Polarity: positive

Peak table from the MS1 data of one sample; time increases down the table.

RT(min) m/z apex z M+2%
17.90 320.874 1.5e1 - -
17.91 112.521 1.3e1 - -
17.93 110.522 3.8e1 - -
17.93 116.970 7.1e0 - -
17.94 262.869 3.5e1 - -
17.94 127.456 1.6e1 - -
17.94 102.511 1.2e1 - -
17.94 136.469 1.1e1 - -
17.94 126.968 2.9e1 - -
17.94 361.811 2.0e1 - -
17.94 127.971 1.7e1 - -
17.94 375.812 1.0e1 - -
17.94 436.261 5.1e0 - -
17.95 115.968 3.3e1 - -
17.95 138.997 3.1e1 - -
17.95 146.978 2.0e1 - -
17.96 109.021 1.6e1 - -
17.97 276.902 3.0e1 - -
17.97 318.796 1.8e1 - -
17.97 125.472 1.5e1 - -
17.97 376.807 9.1e0 - -
17.97 102.016 8.4e0 - -
17.98 144.988 2.7e1 - -
17.98 262.864 2.2e1 - -
17.98 595.645 8.1e0 - -
17.98 593.655 5.2e0 - -
17.99 512.827 3.7e1 - -
17.99 524.737 6.1e0 - -
17.99 100.509 1.8e1 - -
17.99 597.659 1.7e1 - -
17.99 187.966 1.3e1 - -
17.99 404.816 1.2e1 - -
18.00 213.892 2.0e1 - -
18.00 127.459 1.5e1 - -
18.01 285.903 2.4e1 - -
18.02 256.896 2.7e1 - -
18.02 242.888 2.1e1 - -
18.02 153.006 1.7e1 - -
18.02 113.018 8.1e0 - -
18.02 282.837 5.1e0 - -
